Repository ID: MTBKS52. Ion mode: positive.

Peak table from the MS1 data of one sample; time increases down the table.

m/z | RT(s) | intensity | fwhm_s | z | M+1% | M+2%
115.965 | 665 | 3.0e1 | 24 | - | - | -
111.519 | 665 | 2.9e1 | 20 | - | - | -
126.961 | 665 | 7.1e0 | 6 | - | - | -
128.952 | 665 | 3.6e1 | 2 | - | - | -
145.927 | 665 | 9.6e0 | 5 | - | - | -
186.955 | 666 | 4.0e1 | 6 | - | - | -
101.006 | 666 | 1.0e1 | 4 | - | - | -
258.876 | 666 | 9.2e0 | 4 | - | - | -
101.070 | 667 | 1.5e1 | 7 | - | - | -
112.958 | 667 | 9.1e0 | 6 | - | - | -
184.983 | 667 | 3.0e1 | 9 | - | - | -
143.961 | 667 | 2.8e1 | 7 | - | - | -
469.234 | 668 | 2.9e1 | 4 | - | - | -
561.182 | 668 | 1.3e1 | 6 | - | - | -
560.172 | 668 | 1.2e1 | 6 | - | - | -
130.008 | 669 | 9.1e0 | 4 | - | - | -
128.949 | 669 | 2.7e1 | 9 | - | - | -
558.156 | 670 | 1.9e1 | 4 | - | - | -
140.996 | 670 | 1.8e1 | 14 | - | - | -
559.177 | 670 | 1.5e1 | 6 | - | - | -
281.085 | 670 | 8.4e0 | 5 | - | - | -
101.511 | 670 | 7.1e0 | 13 | - | - | -
241.885 | 671 | 1.8e1 | 3 | - | - | -
112.955 | 671 | 1.2e1 | 6 | - | - | -
130.969 | 672 | 2.7e1 | 6 | - | - | -
291.198 | 672 | 1.6e1 | 3 | - | - | -
117.964 | 674 | 1.1e1 | 4 | - | - | -
337.273 | 674 | 3.2e1 | 5 | - | - | -
128.952 | 675 | 3.8e1 | 29 | - | - | -
182.986 | 675 | 1.6e1 | 4 | - | - | -
158.004 | 675 | 1.5e1 | 3 | - | - | -
287.635 | 675 | 8.1e0 | 6 | - | - | -
241.888 | 676 | 2.2e1 | 4 | - | - | -
111.981 | 676 | 2.0e1 | 5 | - | - | -
139.988 | 676 | 4.4e1 | 16 | - | - | -
619.251 | 676 | 2.2e1 | 6 | - | - | -
184.073 | 676 | 9.1e0 | 6 | - | - | -
114.964 | 676 | 8.1e0 | 2 | - | - | -
110.521 | 676 | 7.1e0 | 7 | - | - | -
124.955 | 677 | 7.1e0 | 8 | - | - | -
412.212 | 677 | 1.9e1 | 8 | - | - | -
140.992 | 678 | 2.0e1 | 6 | - | - | -
113.964 | 678 | 5.3e1 | 92 | - | - | -
143.958 | 678 | 2.7e1 | 11 | - | - | -
113.014 | 678 | 1.9e1 | 12 | - | - | -
240.095 | 678 | 1.4e1 | 5 | - | - | -
114.976 | 678 | 7.5e0 | 3 | - | - | -
635.200 | 679 | 4.7e1 | 8 | - | - | -
637.193 | 679 | 2.6e1 | 3 | - | - | -
243.886 | 679 | 1.5e1 | 7 | - | - | -
633.199 | 679 | 3.6e1 | 4 | - | - | -
354.277 | 680 | 2.2e1 | 6 | - | - | -
335.261 | 680 | 2.1e1 | 5 | - | - | -
596.322 | 680 | 1.9e1 | 6 | - | - | -
537.304 | 680 | 1.9e1 | 7 | - | - | -
632.201 | 680 | 3.2e1 | 2 | - | - | -
636.208 | 680 | 1.9e1 | 3 | - | - | -
561.278 | 681 | 3.2e1 | 6 | - | - | -
355.273 | 681 | 7.1e0 | 4 | - | - | -
117.959 | 681 | 8.9e0 | 5 | - | - | -
112.516 | 682 | 2.1e1 | 19 | - | - | -
241.887 | 682 | 2.0e1 | 4 | - | - | -
159.968 | 682 | 1.2e1 | 8 | - | - | -
261.218 | 682 | 1.9e1 | 5 | - | - | -
186.960 | 683 | 4.2e1 | 10 | - | - | -
158.000 | 683 | 1.5e1 | 6 | - | - | -
100.011 | 683 | 1.4e1 | 11 | - | - | -
140.998 | 683 | 1.3e1 | 6 | - | - | -
184.984 | 683 | 2.5e1 | 5 | - | - | -
165.987 | 684 | 1.1e1 | 6 | - | - | -
143.962 | 685 | 2.9e1 | 13 | - | - | -
101.506 | 685 | 7.4e0 | 9 | - | - | -
130.967 | 685 | 2.9e1 | 8 | - | - | -
101.074 | 686 | 1.1e1 | 5 | - | - | -
130.010 | 686 | 1.0e1 | 2 | - | - | -
101.011 | 686 | 7.9e0 | 6 | - | - | -
110.017 | 687 | 4.2e1 | 37 | - | - | -
392.171 | 687 | 7.1e0 | 3 | - | - | -
140.991 | 688 | 1.9e1 | 9 | - | - | -
111.984 | 689 | 1.8e1 | 9 | - | - | -
480.297 | 690 | 2.5e1 | 3 | - | - | -
563.179 | 690 | 2.0e1 | 4 | - | - | -
527.247 | 690 | 2.0e1 | 3 | - | - | -
158.003 | 690 | 1.5e1 | 3 | - | - | -
452.233 | 690 | 3.1e1 | 6 | - | - | -
259.207 | 690 | 2.3e1 | 4 | - | - | -
287.628 | 690 | 1.8e1 | 3 | - | - | -
413.206 | 690 | 9.1e0 | 7 | - | - | -
336.260 | 691 | 5.0e1 | 3 | - | - | -
469.110 | 691 | 1.4e1 | 6 | - | - | -
278.620 | 691 | 8.3e0 | 5 | - | - | -
143.962 | 691 | 2.4e1 | 7 | - | - | -
452.241 | 692 | 3.9e1 | 5 | - | - | -
489.255 | 692 | 3.4e1 | 5 | - | - | -
184.983 | 692 | 2.5e1 | 7 | - | - | -
128.948 | 692 | 2.0e1 | 4 | - | - | -
560.170 | 692 | 1.4e1 | 6 | - | - | -
412.207 | 693 | 2.6e1 | 6 | - | - | -
561.178 | 693 | 1.9e1 | 3 | - | - | -
288.635 | 693 | 1.6e1 | 4 | - | - | -
169.978 | 694 | 1.0e1 | 4 | - | - | -
114.968 | 694 | 7.1e0 | 6 | - | - | -
471.252 | 694 | 1.9e1 | 5 | - | - | -
138.979 | 695 | 1.3e1 | 7 | - | - | -
158.003 | 695 | 1.2e1 | 8 | - | - | -
204.135 | 695 | 8.1e0 | 4 | - | - | -
537.298 | 695 | 4.2e1 | 4 | - | - | -
115.963 | 695 | 2.9e1 | 10 | - | - | -
532.348 | 695 | 2.7e1 | 5 | 1 | 48 | -
497.309 | 695 | 1.2e1 | 3 | - | - | -
157.999 | 696 | 1.3e1 | 5 | - | - | -
113.019 | 696 | 1.2e1 | 7 | - | - | -
579.273 | 696 | 5.1e1 | 4 | 1 | 44 | -
261.220 | 696 | 2.9e1 | 5 | - | - | -
117.962 | 696 | 1.1e1 | 4 | - | - | -
596.308 | 697 | 1.0e1 | 6 | - | - | -
140.959 | 697 | 9.3e0 | 5 | - | - | -
229.146 | 697 | 7.1e0 | 5 | - | - | -
113.014 | 697 | 2.3e1 | 15 | - | - | -
145.958 | 697 | 1.3e1 | 5 | - | - | -
140.991 | 698 | 1.9e1 | 7 | - | - | -
579.281 | 698 | 6.0e1 | 9 | - | - | -
182.970 | 699 | 2.3e1 | 4 | - | - | -
497.303 | 699 | 1.0e1 | 3 | - | - | -
355.276 | 699 | 7.1e0 | 3 | - | - | -
186.960 | 699 | 3.6e1 | 6 | - | - | -
143.957 | 700 | 2.7e1 | 4 | - | - | -
124.963 | 700 | 7.1e0 | 3 | - | - | -
101.009 | 700 | 7.1e0 | 5 | - | - | -
142.988 | 700 | 1.1e1 | 2 | - | - | -
130.966 | 701 | 2.4e1 | 21 | - | - | -
154.993 | 701 | 1.8e1 | 6 | - | - | -
139.989 | 702 | 4.7e1 | 30 | - | - | -
223.986 | 702 | 1.1e1 | 7 | - | - | -
112.517 | 702 | 2.1e1 | 17 | - | - | -
201.002 | 702 | 8.1e0 | 11 | - | - | -
337.275 | 703 | 5.8e1 | 6 | 1 | 36 | -
165.981 | 703 | 1.2e1 | 4 | - | - | -
101.068 | 703 | 1.2e1 | 6 | - | - | -
125.967 | 703 | 8.1e0 | 5 | - | - | -
141.959 | 704 | 5.4e1 | 11 | - | - | -
101.511 | 704 | 9.1e0 | 4 | - | - | -
143.960 | 705 | 3.1e1 | 5 | - | - | -
158.002 | 705 | 1.4e1 | 5 | - | - | -
279.229 | 706 | 5.3e1 | 9 | - | - | -
163.990 | 706 | 9.0e0 | 5 | - | - | -
110.519 | 706 | 7.1e0 | 4 | - | - | -
522.281 | 707 | 6.1e1 | 7 | - | - | -
102.090 | 707 | 7.1e0 | 2 | - | - | -
101.506 | 707 | 8.1e0 | 3 | - | - | -
141.963 | 708 | 5.9e1 | 4 | 1 | 12 | -
137.963 | 708 | 1.0e1 | 7 | - | - | -
165.986 | 709 | 1.6e1 | 4 | - | - | -
142.990 | 709 | 1.2e1 | 8 | - | - | -
138.980 | 711 | 1.0e1 | 5 | - | - | -
145.954 | 711 | 1.9e1 | 7 | - | - | -
243.892 | 711 | 1.2e1 | 5 | - | - | -
704.506 | 712 | 2.1e1 | 5 | - | - | -
143.960 | 712 | 3.5e1 | 8 | - | - | -
140.993 | 713 | 2.3e1 | 6 | - | - | -
169.973 | 713 | 8.4e0 | 7 | - | - | -
130.004 | 713 | 7.1e0 | 4 | - | - | -
110.518 | 713 | 7.1e0 | 4 | - | - | -
128.955 | 714 | 2.8e1 | 13 | - | - | -
507.266 | 714 | 2.5e1 | 3 | - | - | -
163.993 | 714 | 8.1e0 | 3 | - | - | -
117.959 | 714 | 1.3e1 | 6 | - | - | -
140.953 | 714 | 8.1e0 | 3 | - | - | -
137.973 | 714 | 8.1e0 | 5 | - | - | -
159.972 | 715 | 8.6e0 | 4 | - | - | -
471.253 | 715 | 1.8e1 | 5 | - | - | -
169.977 | 715 | 8.1e0 | 4 | - | - | -
490.254 | 716 | 1.2e1 | 4 | - | - | -
335.255 | 716 | 5.9e1 | 5 | - | - | -
489.262 | 716 | 4.9e1 | 7 | - | - | -
128.951 | 716 | 2.5e1 | 17 | - | - | -
261.224 | 716 | 1.4e1 | 4 | - | - | -
665.442 | 716 | 8.1e0 | 3 | - | - | -
433.238 | 717 | 2.0e1 | 4 | - | - | -
184.981 | 718 | 3.2e1 | 5 | - | - | -
616.450 | 718 | 2.4e1 | 4 | - | - | -
140.996 | 718 | 1.9e1 | 4 | - | - | -
165.986 | 718 | 1.7e1 | 9 | - | - | -
572.432 | 718 | 4.6e1 | 5 | - | - | -
186.967 | 718 | 2.8e1 | 3 | - | - | -
557.450 | 718 | 9.1e0 | 5 | - | - | -
139.988 | 719 | 4.7e1 | 5 | - | - | -
555.415 | 719 | 1.2e1 | 2 | - | - | -
511.377 | 719 | 2.0e1 | 6 | - | - | -
154.966 | 719 | 1.3e1 | 4 | - | - | -
529.408 | 720 | 2.8e1 | 5 | - | - | -
512.405 | 720 | 2.2e1 | 3 | - | - | -
586.440 | 720 | 9.1e0 | 5 | - | - | -
467.358 | 721 | 3.3e1 | 6 | - | - | -
101.068 | 721 | 1.0e1 | 6 | - | - | -
111.973 | 721 | 8.1e0 | 4 | - | - | -
423.328 | 722 | 5.9e1 | 6 | - | - | -
533.368 | 722 | 2.9e1 | 4 | - | - | -
512.413 | 722 | 2.8e1 | 3 | - | - | -
446.314 | 722 | 2.3e1 | 6 | - | - | -
455.373 | 722 | 2.1e1 | 5 | - | - | -
145.958 | 722 | 1.9e1 | 12 | - | - | -
468.382 | 723 | 5.8e1 | 5 | - | - | -
313.232 | 723 | 4.7e1 | 5 | - | - | -
441.354 | 723 | 4.1e1 | 3 | - | - | -
485.386 | 723 | 3.3e1 | 5 | - | - | -
397.338 | 723 | 2.2e1 | 4 | - | - | -
367.328 | 723 | 1.8e1 | 3 | - | - | -
352.304 | 723 | 2.9e1 | 6 | - | - | -
498.391 | 724 | 3.3e1 | 3 | - | - | -
437.341 | 724 | 1.0e1 | 4 | - | - | -
291.256 | 724 | 5.9e1 | 6 | - | - | -
143.960 | 724 | 3.3e1 | 7 | - | - | -
415.295 | 724 | 2.8e1 | 4 | - | - | -
140.994 | 724 | 2.2e1 | 6 | - | - | -
142.965 | 726 | 7.1e0 | 7 | - | - | -
195.988 | 726 | 9.1e0 | 5 | - | - | -
415.303 | 727 | 4.3e1 | 3 | - | - | -
393.323 | 727 | 1.5e1 | 4 | - | - | -
169.969 | 727 | 8.1e0 | 4 | - | - | -
111.522 | 728 | 3.7e1 | 5 | - | - | -
143.957 | 728 | 3.2e1 | 5 | - | - | -
113.015 | 728 | 2.8e1 | 44 | - | - | -
112.961 | 728 | 1.1e1 | 10 | - | - | -
242.888 | 728 | 7.5e0 | 4 | - | - | -
158.000 | 729 | 1.0e1 | 5 | - | - | -
137.966 | 729 | 8.6e0 | 4 | - | - | -
455.291 | 730 | 2.1e1 | 3 | - | - | -
576.405 | 730 | 1.2e1 | 6 | - | - | -
100.008 | 730 | 1.1e1 | 2 | - | - | -
159.964 | 730 | 9.1e0 | 3 | - | - | -
167.981 | 730 | 8.1e0 | 5 | - | - | -
394.352 | 730 | 1.9e1 | 5 | - | - | -
178.983 | 730 | 7.1e0 | 3 | - | - | -
349.301 | 731 | 2.3e1 | 6 | - | - | -
140.998 | 731 | 2.3e1 | 3 | - | - | -
117.964 | 731 | 1.2e1 | 4 | - | - | -
101.071 | 731 | 1.6e1 | 10 | - | - | -
186.951 | 732 | 2.0e1 | 5 | - | - | -
327.250 | 732 | 1.6e1 | 8 | - | - | -
284.913 | 733 | 7.1e0 | 4 | - | - | -
243.880 | 733 | 1.6e1 | 6 | - | - | -
102.093 | 733 | 9.1e0 | 5 | - | - | -
125.968 | 734 | 8.1e0 | 5 | - | - | -
165.985 | 735 | 1.8e1 | 5 | - | - | -
241.890 | 735 | 2.1e1 | 7 | - | - | -
394.348 | 735 | 1.8e1 | 4 | - | - | -
493.312 | 735 | 1.3e1 | 4 | - | - | -
126.963 | 735 | 9.1e0 | 3 | - | - | -
523.353 | 736 | 3.0e1 | 2 | - | - | -
109.018 | 737 | 8.1e0 | 6 | - | - | -
154.976 | 737 | 2.2e1 | 7 | - | - | -
410.353 | 737 | 1.1e1 | 4 | - | - | -
114.968 | 737 | 8.1e0 | 6 | - | - | -
157.998 | 738 | 1.2e1 | 7 | - | - | -
184.986 | 738 | 4.4e1 | 16 | - | - | -
380.333 | 738 | 1.9e1 | 5 | - | - | -
185.985 | 740 | 8.0e0 | 4 | - | - | -
128.952 | 740 | 2.2e1 | 7 | - | - | -
313.902 | 741 | 9.1e0 | 6 | - | - | -
141.962 | 741 | 5.8e1 | 6 | - | - | -
115.965 | 741 | 3.6e1 | 4 | - | - | -
140.999 | 741 | 2.2e1 | 8 | - | - | -
182.969 | 742 | 2.9e1 | 8 | - | - | -
256.915 | 742 | 8.1e0 | 6 | - | - | -
101.505 | 742 | 1.0e1 | 20 | - | - | -
284.909 | 742 | 1.0e1 | 3 | - | - | -
336.315 | 742 | 8.1e0 | 5 | - | - | -
141.982 | 743 | 2.8e1 | 3 | - | - | -
143.961 | 745 | 3.9e1 | 9 | - | - | -
223.986 | 745 | 1.6e1 | 4 | - | - | -
102.091 | 745 | 9.1e0 | 12 | - | - | -
110.017 | 745 | 4.2e1 | 53 | - | - | -
111.520 | 746 | 4.2e1 | 66 | - | - | -
100.011 | 746 | 1.7e1 | 22 | - | - | -
178.989 | 746 | 1.1e1 | 5 | - | - | -
112.962 | 746 | 1.1e1 | 4 | - | - | -
101.009 | 746 | 8.1e0 | 4 | - | - | -
144.983 | 748 | 8.5e0 | 4 | - | - | -
130.966 | 748 | 1.6e1 | 10 | - | - | -
128.948 | 749 | 2.0e1 | 4 | - | - | -
101.069 | 749 | 1.6e1 | 4 | - | - | -
243.881 | 749 | 1.8e1 | 4 | - | - | -
101.015 | 749 | 7.1e0 | 3 | - | - | -
145.953 | 750 | 2.0e1 | 10 | - | - | -
223.984 | 750 | 1.5e1 | 5 | - | - | -
260.888 | 750 | 8.1e0 | 4 | - | - | -
145.959 | 751 | 1.7e1 | 4 | - | - | -
111.983 | 751 | 1.2e1 | 3 | - | - | -
185.974 | 751 | 7.1e0 | 4 | - | - | -
117.960 | 752 | 1.7e1 | 14 | - | - | -
126.973 | 753 | 7.1e0 | 4 | - | - | -
128.952 | 754 | 2.0e1 | 4 | - | - | -
556.432 | 754 | 1.2e1 | 3 | - | - | -
101.009 | 754 | 1.1e1 | 7 | - | - | -
125.969 | 755 | 8.7e0 | 3 | - | - | -
149.021 | 755 | 2.9e1 | 7 | - | - | -
178.990 | 755 | 1.4e1 | 4 | - | - | -
117.966 | 756 | 1.1e1 | 4 | - | - | -
161.972 | 756 | 8.1e0 | 4 | - | - | -
512.408 | 757 | 2.4e1 | 7 | - | - | -
517.361 | 757 | 1.3e1 | 10 | - | - | -
142.993 | 757 | 1.6e1 | 3 | - | - | -
139.988 | 758 | 6.3e1 | 44 | - | - | -
473.344 | 758 | 3.0e1 | 10 | - | - | -
451.346 | 759 | 1.1e1 | 3 | - | - | -
495.403 | 759 | 8.1e0 | 5 | - | - | -
380.342 | 759 | 8.1e0 | 7 | - | - | -
113.961 | 760 | 3.7e1 | 6 | - | - | -
407.326 | 760 | 9.1e0 | 4 | - | - | -
335.263 | 761 | 1.0e1 | 7 | - | - | -
100.012 | 761 | 1.8e1 | 11 | - | - | -
114.014 | 761 | 1.3e1 | 5 | - | - | -
285.913 | 761 | 9.1e0 | 4 | - | - | -
424.371 | 762 | 1.4e1 | 3 | - | - | -
158.962 | 762 | 4.3e1 | 25 | - | - | -
141.956 | 762 | 3.6e1 | 7 | - | - | -
496.413 | 762 | 1.2e1 | 5 | - | - | -
158.006 | 762 | 1.2e1 | 4 | - | - | -
137.963 | 763 | 1.6e1 | 9 | - | - | -
125.964 | 763 | 8.1e0 | 3 | - | - | -
111.979 | 763 | 1.0e1 | 5 | - | - | -
108.964 | 764 | 8.1e0 | 4 | - | - | -
130.003 | 764 | 7.1e0 | 3 | - | - | -
424.362 | 764 | 1.5e1 | 5 | - | - | -
159.974 | 765 | 9.1e0 | 7 | - | - | -
100.961 | 765 | 7.9e0 | 9 | - | - | -
101.970 | 766 | 7.1e0 | 5 | - | - | -
115.965 | 766 | 3.4e1 | 13 | - | - | -
101.507 | 766 | 8.1e0 | 4 | - | - | -
101.070 | 767 | 2.0e1 | 19 | - | - | -
363.301 | 767 | 1.2e1 | 5 | - | - | -
380.331 | 767 | 1.1e1 | 4 | - | - | -
149.023 | 768 | 7.1e0 | 3 | - | - | -
215.885 | 768 | 7.1e0 | 3 | - | - | -
113.964 | 770 | 3.5e1 | 27 | - | - | -
241.886 | 770 | 2.6e1 | 21 | 1 | 23 | -
101.505 | 770 | 1.1e1 | 5 | - | - | -
141.987 | 770 | 2.7e1 | 5 | - | - | -
512.409 | 770 | 1.9e1 | 6 | - | - | -
128.952 | 770 | 1.7e1 | 10 | - | - | -
156.989 | 771 | 1.2e1 | 12 | - | - | -
429.312 | 772 | 3.1e1 | 13 | - | - | -
165.986 | 772 | 1.9e1 | 7 | - | - | -
468.387 | 773 | 1.2e1 | 7 | - | - | -
178.996 | 773 | 9.1e0 | 2 | - | - | -
111.980 | 773 | 8.4e0 | 5 | - | - | -
143.963 | 774 | 4.9e1 | 4 | - | - | -
112.961 | 774 | 9.1e0 | 7 | - | - | -
153.971 | 774 | 9.1e0 | 2 | - | - | -
110.018 | 775 | 3.5e1 | 47 | - | - | -
385.289 | 775 | 3.0e1 | 10 | 1 | 37 | -
138.976 | 775 | 1.8e1 | 6 | - | - | -
125.964 | 775 | 1.4e1 | 11 | - | - | -
101.010 | 775 | 8.1e0 | 4 | - | - | -
137.964 | 775 | 2.0e1 | 3 | - | - | -
184.985 | 776 | 5.3e1 | 35 | - | - | -
100.959 | 777 | 1.1e1 | 2 | - | - | -
338.279 | 777 | 3.3e1 | 6 | - | - | -
115.968 | 777 | 2.5e1 | 6 | - | - | -
101.007 | 777 | 1.0e1 | 4 | - | - | -
140.995 | 778 | 3.5e1 | 24 | - | - | -
117.964 | 778 | 1.4e1 | 4 | - | - | -
491.267 | 779 | 2.5e1 | 5 | - | - | -
509.293 | 780 | 3.1e1 | 5 | - | - | -
112.517 | 780 | 3.0e1 | 25 | - | - | -
364.336 | 780 | 1.8e1 | 7 | - | - | -
178.996 | 780 | 1.3e1 | 4 | - | - | -
102.086 | 780 | 7.1e0 | 5 | - | - | -
614.471 | 780 | 1.3e1 | 4 | - | - | -
165.993 | 781 | 1.6e1 | 5 | - | - | -
143.957 | 782 | 3.8e1 | 3 | - | - | -
158.964 | 783 | 3.4e1 | 5 | - | - | -
100.011 | 783 | 2.0e1 | 20 | - | - | -
142.984 | 783 | 1.4e1 | 4 | - | - | -
138.984 | 784 | 1.2e1 | 6 | - | - | -
340.355 | 784 | 1.1e1 | 4 | - | - | -
137.965 | 784 | 1.7e1 | 4 | - | - | -
165.984 | 785 | 1.7e1 | 8 | - | - | -
101.008 | 785 | 1.3e1 | 9 | - | - | -
108.963 | 785 | 8.0e0 | 8 | - | - | -
141.956 | 786 | 4.1e1 | 7 | - | - | -
245.884 | 786 | 1.9e1 | 5 | - | - | -
125.965 | 786 | 9.1e0 | 5 | - | - | -
156.980 | 786 | 8.1e0 | 3 | - | - | -
394.344 | 786 | 7.1e0 | 4 | - | - | -
156.990 | 786 | 1.3e1 | 7 | - | - | -
473.334 | 786 | 7.1e0 | 4 | - | - | -
141.984 | 787 | 4.4e1 | 13 | - | - | -
158.009 | 787 | 7.1e0 | 5 | - | - | -
340.362 | 788 | 1.5e1 | 5 | - | - | -
130.959 | 788 | 7.1e0 | 3 | - | - | -
100.963 | 789 | 7.1e0 | 4 | - | - | -
531.389 | 791 | 9.8e0 | 5 | - | - | -
144.983 | 791 | 9.1e0 | 4 | - | - | -
125.972 | 792 | 1.3e1 | 7 | - | - | -
184.985 | 792 | 5.6e1 | 22 | - | - | -
142.988 | 792 | 1.8e1 | 9 | - | - | -
130.966 | 792 | 1.1e1 | 10 | - | - | -
112.515 | 793 | 2.8e1 | 7 | - | - | -
